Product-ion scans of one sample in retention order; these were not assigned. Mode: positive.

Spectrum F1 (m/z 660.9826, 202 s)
|| m/e || intensity ||
|| 332.138 || 9999 ||
|| 333.142 || 1848 ||
|| 314.125 || 1028 ||
|| 315.129 || 207 ||

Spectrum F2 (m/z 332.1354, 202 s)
|| m/e || intensity ||
|| 245.106 || 9999 ||
|| 231.054 || 6962 ||
|| 314.128 || 4809 ||
|| 288.148 || 3623 ||
|| 204.066 || 3581 ||
|| 203.059 || 3410 ||
|| 332.138 || 2910 ||
|| 205.074 || 2898 ||
|| 231.091 || 1631 ||
|| 246.109 || 1437 ||
|| 189.044 || 1289 ||
|| 191.059 || 1101 ||
|| 232.057 || 980 ||
|| 268.142 || 890 ||

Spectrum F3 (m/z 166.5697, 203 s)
|| m/e || intensity ||
|| 136.053 || 9999 ||
|| 163.064 || 8139 ||
|| 148.053 || 7548 ||
|| 84.958 || 6869 ||
|| 155.055 || 4509 ||
|| 116.048 || 3139 ||
|| 135.045 || 2907 ||
|| 161.024 || 2783 ||
|| 154.063 || 2317 ||
|| 128.046 || 2192 ||
|| 109.042 || 1795 ||
|| 134.037 || 1670 ||
|| 137.056 || 1454 ||
|| 132.022 || 1308 ||

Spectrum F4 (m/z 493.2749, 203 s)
|| m/e || intensity ||
|| 493.278 || 9999 ||
|| 265.083 || 9936 ||
|| 251.066 || 2895 ||
|| 229.199 || 2661 ||
|| 155.116 || 2372 ||
|| 266.088 || 2303 ||
|| 212.174 || 1393 ||
|| 464.256 || 1352 ||
|| 100.074 || 1145 ||
|| 120.054 || 1082 ||
|| 119.046 || 1028 ||
|| 98.095 || 884 ||
|| 129.137 || 875 ||
|| 348.158 || 739 ||

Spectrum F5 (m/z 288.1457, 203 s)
|| m/e || intensity ||
|| 245.106 || 9999 ||
|| 288.148 || 4580 ||
|| 203.059 || 4462 ||
|| 204.065 || 4389 ||
|| 205.073 || 4143 ||
|| 231.087 || 1998 ||
|| 191.060 || 1979 ||
|| 189.044 || 1423 ||
|| 202.064 || 1110 ||
|| 217.079 || 898 ||
|| 218.079 || 849 ||
|| 176.073 || 776 ||
|| 217.110 || 776 ||
|| 175.063 || 766 ||

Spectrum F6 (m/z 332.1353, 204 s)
|| m/e || intensity ||
|| 245.106 || 9999 ||
|| 231.054 || 5737 ||
|| 314.128 || 3789 ||
|| 288.148 || 3667 ||
|| 204.067 || 3432 ||
|| 203.060 || 3203 ||
|| 205.074 || 2932 ||
|| 332.138 || 2697 ||
|| 231.091 || 1726 ||
|| 246.109 || 1413 ||
|| 189.044 || 1284 ||
|| 191.059 || 1147 ||
|| 268.143 || 864 ||
|| 232.057 || 814 ||

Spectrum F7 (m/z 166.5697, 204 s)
|| m/e || intensity ||
|| 84.958 || 9999 ||
|| 136.053 || 9999 ||
|| 163.065 || 8964 ||
|| 148.053 || 8608 ||
|| 116.047 || 5556 ||
|| 135.045 || 5029 ||
|| 155.060 || 3891 ||
|| 161.027 || 3681 ||
|| 134.038 || 3110 ||
|| 128.047 || 2447 ||
|| 107.028 || 1610 ||
|| 154.063 || 1334 ||
|| 132.023 || 1279 ||
|| 121.044 || 1268 ||

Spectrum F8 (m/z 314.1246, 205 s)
|| m/e || intensity ||
|| 231.054 || 9999 ||
|| 233.079 || 1085 ||
|| 86.096 || 652 ||
|| 232.057 || 622 ||
|| 314.128 || 577 ||
|| 211.058 || 531 ||
|| 123.044 || 523 ||
|| 224.913 || 516 ||
|| 98.975 || 501 ||
|| 128.068 || 485 ||
|| 179.039 || 455 ||
|| 301.907 || 455 ||

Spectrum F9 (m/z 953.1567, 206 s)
|| m/e || intensity ||
|| 332.138 || 9999 ||
|| 333.143 || 1817 ||
|| 314.126 || 1014 ||
|| 622.023 || 945 ||
|| 315.126 || 213 ||
|| 226.946 || 206 ||

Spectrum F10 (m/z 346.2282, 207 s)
|| m/e || intensity ||
|| 247.024 || 9999 ||
|| 330.097 || 7426 ||
|| 294.121 || 742 ||
|| 249.021 || 650 ||
|| 254.091 || 597 ||
|| 225.052 || 571 ||
|| 261.062 || 565 ||
|| 86.096 || 538 ||
|| 174.004 || 506 ||
|| 253.080 || 486 ||
|| 302.100 || 473 ||
|| 221.047 || 460 ||
|| 204.044 || 440 ||
|| 118.999 || 400 ||

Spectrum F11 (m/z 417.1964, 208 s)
|| m/e || intensity ||
|| 236.126 || 9999 ||
|| 123.041 || 5405 ||
|| 253.151 || 4311 ||
|| 165.053 || 1943 ||
|| 237.128 || 1778 ||
|| 72.079 || 1247 ||
|| 254.154 || 1106 ||
|| 86.097 || 410 ||
|| 139.049 || 339 ||
|| 166.058 || 334 ||
|| 231.119 || 325 ||
|| 282.097 || 287 ||
|| 235.107 || 282 ||
|| 114.088 || 268 ||

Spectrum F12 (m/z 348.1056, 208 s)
|| m/e || intensity ||
|| 247.026 || 9999 ||
|| 330.097 || 9779 ||
|| 348.107 || 5322 ||
|| 249.019 || 4980 ||
|| 332.094 || 2724 ||
|| 248.030 || 2561 ||
|| 331.102 || 1828 ||
|| 225.056 || 1753 ||
|| 254.090 || 933 ||
|| 218.044 || 733 ||
|| 125.107 || 676 ||
|| 219.030 || 676 ||
|| 333.095 || 619 ||
|| 244.169 || 590 ||

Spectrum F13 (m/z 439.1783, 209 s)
|| m/e || intensity ||
|| 206.115 || 9999 ||
|| 205.131 || 1824 ||
|| 107.047 || 1709 ||
|| 277.190 || 957 ||
|| 276.205 || 898 ||
|| 294.214 || 881 ||
|| 220.132 || 751 ||
|| 425.243 || 634 ||
|| 207.118 || 614 ||
|| 149.057 || 608 ||
|| 72.080 || 565 ||
|| 439.181 || 307 ||
|| 223.140 || 252 ||
|| 112.110 || 251 ||

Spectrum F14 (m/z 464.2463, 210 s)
|| m/e || intensity ||
|| 464.251 || 9999 ||
|| 136.073 || 1097 ||
|| 348.944 || 395 ||
|| 205.098 || 371 ||
|| 282.178 || 371 ||
|| 336.077 || 354 ||
|| 86.096 || 348 ||

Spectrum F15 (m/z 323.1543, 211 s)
|| m/e || intensity ||
|| 164.069 || 9999 ||
|| 136.073 || 7895 ||
|| 124.073 || 4646 ||
|| 182.080 || 1146 ||
|| 137.073 || 778 ||
|| 165.075 || 352 ||
|| 106.064 || 307 ||
|| 108.077 || 287 ||
|| 138.090 || 274 ||
|| 122.058 || 262 ||
|| 123.056 || 250 ||
|| 140.068 || 250 ||
|| 253.039 || 250 ||

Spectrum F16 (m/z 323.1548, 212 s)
|| m/e || intensity ||
|| 164.068 || 9999 ||
|| 136.074 || 8583 ||
|| 124.073 || 2849 ||
|| 182.078 || 1025 ||
|| 81.057 || 488 ||
|| 166.073 || 482 ||
|| 79.051 || 457 ||
|| 137.072 || 378 ||
|| 138.089 || 354 ||
|| 262.888 || 354 ||
|| 150.088 || 348 ||

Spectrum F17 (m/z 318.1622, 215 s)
|| m/e || intensity ||
|| 302.091 || 9999 ||
|| 217.037 || 2169 ||
|| 257.069 || 1647 ||
|| 234.102 || 626 ||
|| 188.065 || 578 ||
|| 130.084 || 570 ||
|| 132.081 || 554 ||
|| 188.915 || 554 ||
|| 175.055 || 507 ||
|| 250.933 || 507 ||
|| 303.094 || 507 ||
|| 258.069 || 491 ||
|| 159.087 || 475 ||
|| 275.084 || 475 ||

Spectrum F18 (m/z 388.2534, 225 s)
|| m/e || intensity ||
|| 137.058 || 9999 ||
|| 95.058 || 5366 ||
|| 388.258 || 4670 ||
|| 112.085 || 4411 ||
|| 84.078 || 815 ||
|| 371.231 || 790 ||
|| 138.061 || 738 ||
|| 359.230 || 729 ||
|| 110.068 || 644 ||
|| 235.119 || 609 ||
|| 231.111 || 524 ||
|| 312.907 || 524 ||
|| 184.105 || 515 ||

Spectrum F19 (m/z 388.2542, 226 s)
|| m/e || intensity ||
|| 137.057 || 9999 ||
|| 95.059 || 3884 ||
|| 112.084 || 3191 ||
|| 388.257 || 2386 ||
|| 138.060 || 2361 ||
|| 83.059 || 710 ||
|| 137.024 || 607 ||
|| 180.076 || 582 ||
|| 227.067 || 582 ||
|| 371.233 || 556 ||
|| 359.235 || 539 ||

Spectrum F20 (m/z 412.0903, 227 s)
|| m/e || intensity ||
|| 332.138 || 9999 ||
|| 314.127 || 8139 ||
|| 333.143 || 1822 ||
|| 231.054 || 1550 ||
|| 315.132 || 1211 ||
|| 343.161 || 222 ||
|| 288.146 || 209 ||

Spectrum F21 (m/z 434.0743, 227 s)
|| m/e || intensity ||
|| 416.068 || 9999 ||
|| 434.078 || 7382 ||
|| 354.123 || 4821 ||
|| 417.070 || 1594 ||
|| 244.060 || 909 ||
|| 418.056 || 886 ||
|| 293.077 || 863 ||
|| 124.072 || 825 ||
|| 266.051 || 809 ||
|| 368.999 || 709 ||
|| 256.067 || 608 ||
|| 253.041 || 601 ||
|| 197.000 || 516 ||
|| 267.079 || 485 ||

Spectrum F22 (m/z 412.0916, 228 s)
|| m/e || intensity ||
|| 332.138 || 9999 ||
|| 314.128 || 9179 ||
|| 231.056 || 2053 ||
|| 333.140 || 1817 ||
|| 315.131 || 1710 ||
|| 334.145 || 376 ||
|| 294.122 || 355 ||
|| 232.055 || 294 ||

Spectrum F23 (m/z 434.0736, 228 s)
|| m/e || intensity ||
|| 416.068 || 9999 ||
|| 434.077 || 8808 ||
|| 354.120 || 2186 ||
|| 417.070 || 2010 ||
|| 272.080 || 1090 ||
|| 266.042 || 586 ||
|| 355.126 || 539 ||
|| 130.063 || 498 ||
|| 244.064 || 463 ||
|| 370.088 || 451 ||
|| 227.110 || 440 ||
|| 418.090 || 434 ||
|| 130.998 || 410 ||
|| 314.127 || 410 ||

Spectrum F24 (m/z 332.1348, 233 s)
|| m/e || intensity ||
|| 231.054 || 9999 ||
|| 245.106 || 4409 ||
|| 332.137 || 4184 ||
|| 314.127 || 3171 ||
|| 203.062 || 2292 ||
|| 204.068 || 1908 ||
|| 288.148 || 1665 ||
|| 217.043 || 1640 ||
|| 231.093 || 1598 ||
|| 232.060 || 1389 ||
|| 315.133 || 895 ||
|| 243.089 || 644 ||
|| 216.112 || 602 ||
|| 316.108 || 586 ||

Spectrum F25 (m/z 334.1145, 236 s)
|| m/e || intensity ||
|| 217.038 || 9999 ||
|| 316.108 || 7289 ||
|| 334.116 || 4621 ||
|| 230.044 || 4331 ||
|| 314.129 || 2328 ||
|| 231.055 || 2248 ||
|| 218.041 || 1825 ||
|| 136.074 || 1333 ||
|| 164.067 || 1099 ||
|| 245.073 || 1036 ||
|| 271.085 || 984 ||
|| 317.109 || 950 ||
|| 245.109 || 944 ||
|| 235.050 || 887 ||

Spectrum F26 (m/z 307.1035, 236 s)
|| m/e || intensity ||
|| 217.038 || 9999 ||
|| 289.094 || 2812 ||
|| 307.108 || 2278 ||
|| 235.048 || 1622 ||
|| 218.044 || 1297 ||
|| 290.102 || 808 ||
|| 291.104 || 560 ||
|| 98.973 || 515 ||
|| 247.088 || 483 ||

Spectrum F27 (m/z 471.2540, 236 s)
|| m/e || intensity ||
|| 181.095 || 9999 ||
|| 166.071 || 2380 ||
|| 328.164 || 1372 ||
|| 182.098 || 1159 ||
|| 229.157 || 938 ||
|| 167.075 || 840 ||
|| 180.095 || 761 ||
|| 316.158 || 646 ||
|| 95.058 || 602 ||
|| 255.080 || 593 ||
|| 329.160 || 593 ||
|| 206.118 || 584 ||
|| 407.119 || 522 ||

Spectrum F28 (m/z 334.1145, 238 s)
|| m/e || intensity ||
|| 316.106 || 9999 ||
|| 217.038 || 9809 ||
|| 164.068 || 8871 ||
|| 136.072 || 5405 ||
|| 334.118 || 3125 ||
|| 231.055 || 3022 ||
|| 204.064 || 2158 ||
|| 314.130 || 2110 ||
|| 124.073 || 1847 ||
|| 317.109 || 1671 ||
|| 230.048 || 1647 ||
|| 246.106 || 1399 ||
|| 332.142 || 1295 ||
|| 191.059 || 1127 ||

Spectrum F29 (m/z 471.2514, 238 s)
|| m/e || intensity ||
|| 181.095 || 9999 ||
|| 166.071 || 1625 ||
|| 182.097 || 1570 ||
|| 229.149 || 1514 ||
|| 328.162 || 1098 ||
|| 180.098 || 868 ||
|| 313.136 || 868 ||
|| 316.169 || 745 ||
|| 329.167 || 726 ||
|| 138.085 || 552 ||
|| 228.110 || 509 ||
|| 280.172 || 471 ||
|| 314.148 || 471 ||
|| 94.066 || 459 ||

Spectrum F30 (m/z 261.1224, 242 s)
|| m/e || intensity ||
|| 204.029 || 9999 ||
|| 245.069 || 3335 ||
|| 217.073 || 1355 ||
|| 150.066 || 925 ||
|| 148.041 || 903 ||
|| 163.063 || 707 ||
|| 189.079 || 692 ||
|| 200.071 || 685 ||
|| 149.060 || 648 ||
|| 149.047 || 612 ||
|| 203.058 || 604 ||
|| 162.060 || 561 ||
|| 177.014 || 503 ||
|| 123.071 || 430 ||

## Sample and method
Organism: Homo sapiens
Mass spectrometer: maXis
Study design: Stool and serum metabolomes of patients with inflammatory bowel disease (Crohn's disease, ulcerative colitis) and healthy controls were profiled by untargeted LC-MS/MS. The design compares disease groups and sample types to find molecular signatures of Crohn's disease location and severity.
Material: feces
Clinical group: Crohn's disease
Project: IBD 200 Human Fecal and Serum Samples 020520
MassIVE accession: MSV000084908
